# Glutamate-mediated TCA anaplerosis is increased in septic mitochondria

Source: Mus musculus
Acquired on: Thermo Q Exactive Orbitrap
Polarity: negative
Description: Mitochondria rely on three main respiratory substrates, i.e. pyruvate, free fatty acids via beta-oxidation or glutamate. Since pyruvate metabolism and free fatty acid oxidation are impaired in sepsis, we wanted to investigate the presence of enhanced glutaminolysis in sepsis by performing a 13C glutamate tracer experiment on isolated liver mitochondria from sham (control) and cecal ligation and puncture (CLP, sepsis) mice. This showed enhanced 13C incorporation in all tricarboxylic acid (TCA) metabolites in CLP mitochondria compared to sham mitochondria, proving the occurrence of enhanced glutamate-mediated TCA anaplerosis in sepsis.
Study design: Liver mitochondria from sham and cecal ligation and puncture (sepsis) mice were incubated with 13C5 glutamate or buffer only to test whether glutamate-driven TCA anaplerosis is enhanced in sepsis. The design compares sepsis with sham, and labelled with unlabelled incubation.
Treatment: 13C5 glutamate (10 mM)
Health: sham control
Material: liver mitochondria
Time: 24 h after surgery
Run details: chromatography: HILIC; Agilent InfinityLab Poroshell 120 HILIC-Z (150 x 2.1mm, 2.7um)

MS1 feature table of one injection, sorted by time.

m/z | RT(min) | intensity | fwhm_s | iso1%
242.141 | 28.22 | 3.7e5 | 9 | 13
143.072 | 28.22 | 2.6e5 | 8 | -
365.269 | 28.23 | 1.2e6 | 80 | -
210.151 | 28.24 | 4.4e6 | 5 | -
281.224 | 28.24 | 3.6e5 | 8 | 20
293.188 | 28.24 | 2.1e5 | 8 | -
297.219 | 28.25 | 7.3e5 | 7 | 19
381.277 | 28.27 | 1.4e6 | 5 | 21
171.140 | 28.27 | 1.0e6 | 9 | 12
357.313 | 28.27 | 3.9e5 | 10 | -
366.272 | 28.27 | 2.8e5 | 63 | -
501.324 | 28.28 | 8.6e5 | 12 | 33
275.166 | 28.28 | 1.9e5 | 6 | -
359.185 | 28.29 | 6.0e5 | 6 | 20
241.182 | 28.29 | 4.7e5 | 10 | 16
215.166 | 28.30 | 6.3e5 | 6 | 14
312.267 | 28.30 | 2.3e5 | 9 | -
299.164 | 28.30 | 2.0e5 | 6 | -
326.307 | 28.32 | 4.5e6 | 8 | 21
408.311 | 28.32 | 2.9e5 | 7 | 24
271.192 | 28.34 | 6.6e5 | 5 | 15
351.266 | 28.34 | 5.1e5 | 13 | -
284.268 | 28.35 | 4.2e6 | 50 | -
279.245 | 28.36 | 4.5e5 | 9 | 22
269.132 | 28.37 | 3.4e5 | 6 | 16
210.151 | 28.38 | 3.8e6 | 7 | -
352.250 | 28.38 | 2.2e5 | 9 | -
338.235 | 28.38 | 2.0e5 | 10 | -
224.166 | 28.39 | 4.0e5 | 9 | 16
256.229 | 28.40 | 4.0e6 | 6 | 17
192.140 | 28.40 | 9.0e5 | 9 | 12
401.340 | 28.40 | 3.3e5 | 16 | -
337.251 | 28.40 | 2.7e5 | 8 | 24
243.197 | 28.40 | 2.5e5 | 8 | -
741.618 | 28.40 | 1.9e5 | 8 | 56
491.348 | 28.41 | 1.1e6 | 7 | 28
534.283 | 28.41 | 2.4e5 | 37 | -
172.135 | 28.42 | 1.1e6 | 7 | 10
358.261 | 28.42 | 4.5e5 | 7 | 22
170.119 | 28.42 | 3.5e5 | 9 | -
226.182 | 28.42 | 3.5e5 | 6 | -
87.045 | 28.43 | 4.6e6 | 10 | -
272.224 | 28.43 | 3.8e6 | 8 | 17
364.211 | 28.43 | 6.5e5 | 6 | 22
254.214 | 28.43 | 2.4e5 | 10 | -
463.319 | 28.43 | 2.4e5 | 7 | 27
285.127 | 28.44 | 1.6e6 | 5 | 15
308.201 | 28.44 | 2.2e5 | 8 | -
403.298 | 28.44 | 2.1e5 | 7 | 32
366.197 | 28.45 | 2.1e5 | 5 | -
315.138 | 28.45 | 1.9e5 | 5 | -
277.145 | 28.46 | 1.0e6 | 5 | 16
255.241 | 28.46 | 2.0e5 | 5 | -
249.154 | 28.48 | 4.6e5 | 20 | -
239.166 | 28.48 | 4.1e5 | 6 | -
353.282 | 28.48 | 3.7e5 | 9 | 22
220.084 | 28.48 | 3.5e5 | 10 | -
451.364 | 28.48 | 3.3e5 | 50 | -
497.169 | 28.48 | 1.2e6 | 13 | 27
255.224 | 28.48 | 3.2e5 | 18 | -
110.976 | 28.49 | 4.1e6 | 72 | -
208.099 | 28.49 | 2.6e5 | 6 | -
368.265 | 28.51 | 3.2e5 | 7 | -
329.250 | 28.52 | 1.1e6 | 73 | -
450.360 | 28.53 | 1.0e6 | 59 | -
288.219 | 28.53 | 3.2e5 | 6 | -
445.201 | 28.54 | 1.0e6 | 5 | 26
267.115 | 28.54 | 2.2e5 | 11 | -
457.403 | 28.56 | 8.4e5 | 42 | 27
441.335 | 28.57 | 3.1e5 | 6 | 28
255.226 | 28.60 | 1.1e6 | 7 | -
491.348 | 28.60 | 4.3e5 | 8 | -
248.081 | 28.61 | 1.2e6 | 14 | 27
311.308 | 28.61 | 3.5e5 | 7 | 25
330.253 | 28.61 | 2.6e5 | 167 | -
327.219 | 28.62 | 2.3e5 | 9 | -
741.618 | 28.62 | 2.0e5 | 8 | 45
581.367 | 28.63 | 1.6e6 | 177 | -
285.208 | 28.63 | 2.6e5 | 9 | -
395.209 | 28.63 | 2.5e5 | 5 | -
210.151 | 28.64 | 4.2e6 | 19 | -
308.224 | 28.64 | 4.9e5 | 6 | 22
285.272 | 28.64 | 3.7e5 | 101 | -
257.177 | 28.64 | 2.5e5 | 7 | -
359.293 | 28.64 | 2.2e5 | 14 | -
315.138 | 28.64 | 2.2e5 | 5 | -
156.013 | 28.65 | 8.7e5 | 345 | -
506.327 | 28.65 | 3.5e5 | 159 | -
223.182 | 28.65 | 2.8e5 | 7 | -
367.261 | 28.66 | 2.8e6 | 6 | 22
279.209 | 28.66 | 1.0e6 | 7 | 16
128.108 | 28.66 | 3.8e5 | 10 | -
299.271 | 28.66 | 3.7e5 | 17 | -
582.370 | 28.66 | 3.0e5 | 147 | -
498.291 | 28.67 | 2.0e6 | 5 | 30
353.282 | 28.67 | 4.1e5 | 12 | 21
553.460 | 28.67 | 2.7e5 | 6 | 35
413.304 | 28.67 | 2.4e5 | 10 | -
214.146 | 28.67 | 2.2e5 | 7 | -
148.053 | 28.67 | 2.1e5 | 7 | -
